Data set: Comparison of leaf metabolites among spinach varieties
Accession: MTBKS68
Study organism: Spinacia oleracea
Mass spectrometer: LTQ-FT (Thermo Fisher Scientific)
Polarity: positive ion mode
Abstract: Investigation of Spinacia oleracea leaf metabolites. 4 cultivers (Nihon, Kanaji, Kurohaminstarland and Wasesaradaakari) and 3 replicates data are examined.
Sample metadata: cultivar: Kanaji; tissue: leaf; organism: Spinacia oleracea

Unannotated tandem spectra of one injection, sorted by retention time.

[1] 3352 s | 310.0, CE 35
282.0 100
268.0 49
247.1 7
246.1 58
245.2 5
244.1 28
240.0 3
225.1 1
218.1 1
211.2 3
210.2 3
209.1 4
208.1 4
204.1 19
202.1 10
180.2 3
177.0 4
175.1 2

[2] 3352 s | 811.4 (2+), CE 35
1222.5 9
1221.6 5
1166.6 6
1165.5 21
1164.6 10
1067.5 3
1066.5 9
1065.5 6
995.4 5
793.8 6
793.2 4
788.5 26
737.5 34
736.8 100
728.1 6
723.4 6
722.7 12
681.0 14
680.2 55
667.0 5
666.2 14
308.3 4

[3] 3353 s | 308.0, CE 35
280.1 100
266.0 45
245.1 11
244.1 80
238.0 5
223.1 3
216.1 3
209.2 7
208.2 6
202.0 26
180.1 4
175.0 9

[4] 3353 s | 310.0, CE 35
282.0 100
268.0 51
247.2 11
246.1 61
245.3 5
244.1 27
240.1 3
225.0 1
211.3 2
210.1 3
209.1 4
208.1 5
204.1 18
202.1 8
182.2 2
180.0 3
177.2 5
176.4 2
175.2 2

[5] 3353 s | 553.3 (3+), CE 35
747.1 15
732.9 25
701.5 24
690.5 100
681.6 13
676.6 26
668.1 14
632.0 51
623.0 12
622.0 23
575.5 35
541.9 31
538.4 14
533.5 15
519.8 14
504.5 16
481.1 13
468.1 14
466.4 19
460.6 20
451.2 17
425.8 14

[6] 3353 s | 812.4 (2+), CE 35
1224.6 6
1223.1 6
1168.5 5
1167.6 15
1166.6 12
1165.5 8
1164.2 5
1068.4 4
1066.3 5
794.7 16
790.0 4
789.3 35
738.0 100
737.2 79
723.9 12
723.0 13
681.2 48
680.4 33
679.7 4
667.0 22
666.0 6
308.3 4

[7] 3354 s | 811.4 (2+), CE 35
1222.5 8
1221.5 3
1166.6 6
1165.6 17
1164.5 9
1067.6 3
1066.4 6
1065.5 4
995.6 3
994.5 4
793.9 10
788.4 17
780.4 2
737.1 100
736.4 24
728.0 5
723.5 7
722.8 12
680.4 54
679.7 6
667.1 6
666.2 10

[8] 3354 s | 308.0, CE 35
280.0 100
266.0 45
245.1 12
244.1 94
238.1 3
223.0 2
216.1 2
209.2 11
208.2 7
202.0 27
180.1 5
175.2 8
174.5 1
106.3 1

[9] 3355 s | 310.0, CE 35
282.0 100
281.0 1
268.0 49
247.1 8
246.1 57
245.1 7
244.1 32
242.0 2
240.0 3
225.0 2
218.1 2
211.2 3
210.2 2
209.2 5
208.1 5
204.0 16
202.1 10
180.1 2
177.0 4
175.1 3

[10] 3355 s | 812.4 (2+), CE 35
1224.5 6
1223.5 5
1167.5 10
1166.5 10
1165.4 9
1068.5 4
1067.5 5
1066.5 5
795.0 6
794.3 7
790.0 4
789.3 20
737.8 100
736.8 26
729.1 4
724.0 12
723.1 6
681.9 6
681.2 43
680.4 29
667.4 12
666.5 9

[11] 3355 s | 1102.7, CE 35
1084.6 45
1044.6 11
1043.9 4
989.5 7
971.5 9
893.4 10
892.3 6
745.4 4
666.3 100
665.3 66
648.2 26
647.0 15
633.4 7
608.4 8
607.8 7
536.1 5
504.0 5
487.2 4
486.3 23
485.1 16
357.3 4
339.3 7

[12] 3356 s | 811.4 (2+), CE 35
1222.5 7
1221.5 6
1166.5 4
1165.5 12
1164.5 16
1066.5 4
1065.4 7
994.4 4
801.6 3
793.5 12
788.5 15
787.8 7
737.4 18
736.6 100
728.5 3
727.7 4
723.5 3
722.6 15
680.9 10
680.1 52
666.8 3
666.1 14

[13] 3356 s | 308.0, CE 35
280.0 100
266.0 54
245.2 12
244.1 84
238.0 3
223.1 1
216.1 3
209.2 9
208.1 5
202.1 25
180.1 3
175.1 8

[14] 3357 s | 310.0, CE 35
282.0 100
267.9 47
247.2 9
246.1 57
245.2 4
244.1 25
242.2 1
240.0 3
225.1 3
218.1 1
211.2 5
210.1 2
209.1 7
208.1 6
204.0 18
202.1 10
182.1 2
180.1 2
177.1 6
175.2 2

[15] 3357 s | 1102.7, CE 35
1084.6 68
1074.3 6
1044.7 12
1044.1 20
989.6 8
971.6 8
893.4 7
892.4 18
891.2 8
666.3 100
665.3 84
648.2 44
647.2 25
637.4 6
633.4 10
608.4 11
607.3 10
505.2 8
486.2 31
485.2 18
372.1 7
339.2 11

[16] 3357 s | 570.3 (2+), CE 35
872.5 1
561.6 12
548.3 2
541.5 100
539.6 7
506.5 1
505.8 5
492.0 7
483.0 6
449.1 2
440.2 2
435.1 1
408.6 2

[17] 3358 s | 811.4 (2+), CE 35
1359.8 3
1223.5 3
1222.4 9
1221.4 3
1166.5 5
1165.5 16
1164.5 8
1066.5 7
1065.4 3
995.4 5
793.6 12
789.2 6
788.3 22
737.5 18
736.8 100
728.1 7
723.0 19
680.9 15
680.2 46
667.0 6
666.2 15
308.2 3

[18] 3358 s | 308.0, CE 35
280.0 100
266.0 44
245.0 13
244.0 92
238.1 2
223.0 3
216.0 3
209.2 9
208.2 7
202.0 27
180.2 4
175.1 8

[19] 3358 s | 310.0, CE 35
282.1 100
268.0 49
247.1 7
246.0 53
245.1 7
244.1 28
242.1 2
240.0 4
225.1 1
218.2 2
211.2 2
210.2 3
209.1 6
208.1 4
204.0 18
202.1 9
182.1 2
180.1 2
177.2 7
175.2 2

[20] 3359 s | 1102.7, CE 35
1084.5 50
1074.7 5
1044.2 18
989.5 7
971.5 14
893.5 6
892.4 14
891.4 8
835.4 4
746.4 5
666.3 100
665.3 67
648.3 37
647.3 30
608.2 7
537.0 6
515.2 6
504.4 6
487.3 5
486.2 22
485.3 22
339.2 9

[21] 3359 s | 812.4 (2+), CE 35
1224.5 7
1223.6 5
1222.6 4
1167.5 11
1166.6 9
1165.5 7
1068.5 4
1067.6 4
1066.5 4
803.1 3
794.6 13
789.4 26
737.9 100
737.0 46
729.1 5
724.5 3
723.9 8
723.1 4
681.4 41
680.5 34
667.5 9
666.6 7

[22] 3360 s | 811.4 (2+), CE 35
1222.6 6
1221.7 5
1166.5 5
1165.5 16
1164.6 9
1066.4 5
1065.4 4
995.5 3
794.0 7
793.2 6
789.0 8
788.2 20
738.0 4
737.0 100
736.3 17
728.0 8
723.5 4
722.8 13
681.5 4
680.5 49
679.8 17
666.2 16

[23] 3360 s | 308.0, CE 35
280.0 100
266.0 45
245.1 13
244.1 85
238.1 3
223.1 2
216.1 2
209.1 8
208.1 6
202.0 27
180.2 3
175.1 8

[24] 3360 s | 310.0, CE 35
282.1 100
267.9 50
247.1 8
246.1 58
245.0 5
244.1 30
240.1 3
225.0 3
218.2 2
211.1 3
210.2 2
209.2 7
208.1 5
204.0 18
202.1 8
182.2 1
180.2 2
177.0 6
175.1 3

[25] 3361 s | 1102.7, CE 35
1084.5 58
1044.3 34
989.5 13
971.5 7
893.3 7
892.6 16
876.4 5
860.3 8
666.3 100
665.3 75
664.7 4
648.3 27
647.3 17
608.4 9
607.2 4
598.3 4
505.3 4
504.2 3
487.3 6
486.3 17
485.3 20
340.4 4

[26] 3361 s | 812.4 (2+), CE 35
1224.6 7
1223.6 6
1167.5 12
1166.5 10
1165.6 11
1164.6 4
1068.5 5
1067.4 5
1066.4 4
794.9 10
794.3 6
789.4 24
738.0 100
737.0 55
729.5 3
728.6 4
724.0 15
723.0 8
681.4 48
680.6 45
667.4 10
666.5 11

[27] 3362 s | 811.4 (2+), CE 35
1222.5 8
1221.5 6
1166.5 4
1165.5 15
1164.5 12
1066.5 6
1065.4 5
995.4 3
793.6 11
788.9 6
788.2 17
737.0 100
736.3 33
728.4 4
727.7 4
723.1 16
722.4 7
681.4 3
680.5 46
679.8 17
666.8 3
666.1 13

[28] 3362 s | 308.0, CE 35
280.1 100
266.0 44
245.2 13
244.1 92
238.1 3
223.0 2
216.1 2
209.1 11
208.2 10
202.0 29
180.2 4
175.1 10

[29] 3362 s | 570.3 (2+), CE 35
872.4 1
561.6 12
548.3 2
541.5 100
539.6 7
514.7 1
506.0 8
492.4 2
491.7 4
482.9 5
449.0 3
440.2 2
408.3 3

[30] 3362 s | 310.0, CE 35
282.0 100
268.0 49
247.1 8
246.0 59
244.0 26
240.1 3
218.2 1
211.1 4
210.2 3
209.2 7
208.1 5
204.0 19
202.0 8
180.2 2
177.2 4
176.5 2
175.0 2

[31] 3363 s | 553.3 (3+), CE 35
821.2 14
733.1 25
701.4 27
691.1 52
690.3 100
681.6 17
676.5 40
668.4 14
632.0 71
621.8 17
576.3 14
575.4 46
542.2 26
541.5 31
533.4 28
530.0 21
529.3 16
527.8 21
526.3 17
519.7 16
494.8 15
451.5 14

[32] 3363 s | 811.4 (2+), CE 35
1223.5 4
1222.5 9
1221.6 4
1166.5 8
1165.5 22
1164.7 9
1066.5 9
1065.7 4
995.4 5
802.1 4
794.4 3
793.6 13
788.5 21
737.5 32
736.7 100
727.9 5
722.9 14
681.0 17
680.2 71
671.9 3
666.3 16
538.4 3

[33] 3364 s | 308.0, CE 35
280.0 100
266.0 50
245.1 11
244.1 89
238.0 3
223.0 3
216.0 4
209.2 8
208.1 8
202.0 28
180.1 5
175.1 9

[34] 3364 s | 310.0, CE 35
282.0 100
268.0 48
247.2 9
246.1 55
245.2 7
244.1 31
240.1 2
225.0 2
218.2 1
211.2 3
210.1 3
209.1 6
208.1 4
204.0 16
202.0 8
180.1 3
177.1 5
175.1 4

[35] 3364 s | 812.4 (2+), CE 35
1224.5 5
1223.5 6
1167.5 11
1166.5 12
1165.5 10
1068.5 4
1067.5 4
1066.5 4
995.5 3
794.6 12
789.4 29
738.4 13
737.7 100
736.7 28
728.7 4
723.8 12
722.9 6
681.9 6
681.3 33
680.5 36
667.4 9
666.5 12

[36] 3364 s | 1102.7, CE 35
1084.5 46
1074.5 8
1044.3 23
989.5 6
971.5 5
893.4 4
892.4 11
860.4 4
835.4 3
666.2 100
665.2 73
648.4 23
647.3 20
608.1 5
607.1 7
536.9 4
505.5 6
504.7 4
487.2 8
486.2 16
485.2 9
339.3 6

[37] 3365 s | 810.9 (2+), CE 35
1222.6 10
1221.5 13
1166.7 3
1165.5 15
1164.5 33
1066.4 7
1065.5 13
994.5 5
793.1 18
788.9 5
788.1 29
736.9 82
736.3 99
728.4 4
727.5 7
722.5 29
680.9 6
680.0 100
666.0 24
538.3 4
439.2 4
308.2 3

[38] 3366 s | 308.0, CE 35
280.0 100
266.0 45
245.2 12
244.1 90
238.1 3
223.2 2
216.2 2
209.2 10
208.1 8
202.1 32
180.2 5
175.0 8

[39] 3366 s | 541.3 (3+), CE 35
737.4 7
736.5 100
728.1 1
680.4 3
679.7 3
626.3 2
583.3 1
582.7 1
525.9 2
525.3 4
520.3 2
509.7 6
498.5 1
497.7 3
491.2 12
482.2 2
475.4 1
456.2 2
453.7 2

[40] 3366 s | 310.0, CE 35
282.0 100
281.3 10
267.9 51
267.2 5
247.0 9
246.0 64
245.2 11
244.1 33
240.1 3
225.0 3
218.1 2
211.2 4
210.2 4
209.2 6
208.1 6
204.1 20
203.4 3
202.1 10
182.2 1
180.2 3
177.1 7
175.1 3

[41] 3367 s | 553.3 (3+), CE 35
747.0 20
738.1 13
733.4 41
701.6 12
690.5 100
682.7 12
676.9 13
638.7 12
631.7 63
621.8 14
575.0 14
570.7 12
538.9 18
533.7 28
527.6 12
519.9 23
489.9 19
468.2 13
456.9 17
451.3 23
426.4 26
338.4 13

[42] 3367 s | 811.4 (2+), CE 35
1222.5 9
1221.5 4
1166.5 6
1165.5 20
1164.6 13
1066.6 7
1065.4 5
995.4 4
802.0 3
793.6 10
788.9 7
788.2 20
738.0 6
737.4 21
736.7 100
728.2 6
723.6 4
722.9 14
680.5 59
679.8 15
666.5 14
665.7 4

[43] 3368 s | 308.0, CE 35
280.1 100
265.9 50
245.1 11
244.1 79
237.9 4
223.1 2
216.2 2
209.2 9
208.1 6
202.1 24
180.2 3
175.0 8

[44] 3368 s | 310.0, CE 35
282.0 100
268.0 48
247.2 8
246.0 62
244.1 26
240.1 3
225.0 2
216.1 1
211.1 3
210.1 2
209.2 4
208.1 4
204.1 19
202.1 9
180.1 2
177.1 5
175.1 3

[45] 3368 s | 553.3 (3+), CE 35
733.1 48
701.6 58
691.0 63
690.4 100
682.0 25
676.5 55
632.9 17
631.9 80
621.9 31
575.4 49
541.8 62
538.5 23
533.7 33
529.5 23
526.6 17
490.1 21
481.4 18
468.1 28
460.7 26
457.2 36
451.3 18
425.8 18

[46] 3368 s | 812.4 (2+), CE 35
1224.6 8
1223.5 7
1222.5 6
1167.5 15
1166.5 12
1165.5 13
1068.5 5
1067.5 9
1066.5 7
803.2 5
794.5 20
789.5 24
788.9 7
737.9 100
737.0 61
729.0 8
723.8 15
722.8 7
681.4 51
680.5 43
667.1 15
666.2 11

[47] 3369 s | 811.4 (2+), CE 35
1222.5 9
1221.5 3
1166.5 4
1165.6 13
1164.8 9
1066.4 6
1065.4 5
995.4 4
994.4 3
802.1 4
793.7 11
789.0 7
788.3 19
737.4 32
736.8 100
728.6 3
727.9 7
722.9 17
681.0 17
680.2 48
666.6 13
666.0 7

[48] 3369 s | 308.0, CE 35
280.1 100
265.9 55
245.1 15
244.1 93
238.1 3
223.1 2
216.2 3
209.2 11
208.2 9
202.0 27
180.2 4
175.0 9

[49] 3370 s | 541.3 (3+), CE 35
808.4 1
738.5 1
737.4 3
736.5 100
680.1 6
626.3 2
582.7 2
525.6 6
519.7 1
509.7 8
497.9 5
491.3 14
481.9 1
456.2 2
453.6 1
404.9 1

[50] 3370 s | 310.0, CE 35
282.1 100
268.0 56
247.1 7
246.0 61
245.1 6
244.1 28
240.0 3
225.0 3
217.9 1
211.2 3
210.2 3
209.2 5
208.2 5
204.0 18
202.1 14
182.2 2
180.1 3
177.0 5
175.1 3

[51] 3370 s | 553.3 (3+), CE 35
746.9 16
733.1 41
701.5 44
691.0 90
690.2 100
681.9 32
676.9 21
676.2 31
632.0 87
621.8 34
583.3 16
575.4 61
542.4 24
541.7 44
538.1 23
533.6 43
529.5 22
527.8 16
504.3 18
457.0 27
451.3 19
426.0 33

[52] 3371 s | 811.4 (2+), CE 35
1223.6 3
1222.6 7
1221.7 4
1166.6 4
1165.6 20
1164.5 7
1067.5 2
1066.5 7
1065.6 3
995.4 5
994.4 2
794.0 10
793.3 4
788.5 20
737.5 19
736.8 100
727.8 5
723.0 16
681.4 3
680.4 60
666.8 4
666.2 13

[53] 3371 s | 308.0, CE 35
280.0 100
265.9 52
245.0 14
244.1 93
238.0 2
223.0 3
216.1 2
209.1 10
208.1 9
202.1 29
180.2 4
175.2 9
106.2 2

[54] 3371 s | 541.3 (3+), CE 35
737.4 4
736.5 100
680.4 2
679.8 4
626.3 2
582.8 2
525.7 6
509.7 8
498.5 1
497.8 4
491.4 13
489.2 2
483.7 1
474.9 1
456.3 2
453.9 1

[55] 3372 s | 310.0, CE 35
282.1 100
267.9 46
247.2 7
246.0 54
245.2 9
244.1 27
240.0 3
225.0 2
218.1 2
211.2 3
210.2 2
209.2 6
208.2 4
204.0 18
202.0 8
180.2 1
177.1 5
175.1 3

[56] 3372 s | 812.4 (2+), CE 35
1224.6 4
1223.5 6
1167.5 11
1166.5 14
1165.5 9
1068.6 6
1067.5 5
1066.4 4
795.0 7
794.3 7
789.4 25
738.4 15
737.7 100
736.7 25
728.7 5
723.9 14
723.1 8
682.0 8
681.3 29
680.5 33
667.1 15
666.2 7

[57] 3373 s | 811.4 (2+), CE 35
1222.6 8
1221.5 5
1166.5 5
1165.5 16
1164.5 11
1066.4 5
1065.4 5
995.4 4
801.8 3
794.0 6
793.3 5
788.4 24
737.4 25
736.7 100
728.6 3
727.7 5
723.1 12
722.4 7
680.9 15
680.1 48
666.9 2
666.2 15

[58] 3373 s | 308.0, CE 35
280.0 100
265.9 47
245.1 12
244.0 86
238.0 2
223.0 3
216.1 2
209.2 9
208.1 7
202.0 27
180.0 4
175.1 7
106.2 1

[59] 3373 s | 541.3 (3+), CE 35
808.4 3
736.9 72
736.3 100
728.1 2
680.0 9
626.3 5
583.4 1
582.6 4
555.3 1
533.5 1
525.8 7
524.5 2
509.8 16
497.9 9
492.8 1
491.4 17
489.2 2
482.0 2
474.7 2
456.2 3
406.7 1
404.7 1

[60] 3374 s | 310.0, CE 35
282.0 100
267.9 49
247.1 9
246.1 61
245.1 10
244.1 28
240.0 2
225.1 3
218.1 2
211.1 2
210.1 2
209.1 6
208.1 5
204.0 22
202.0 9
180.1 2
177.2 5
176.4 1
175.2 3
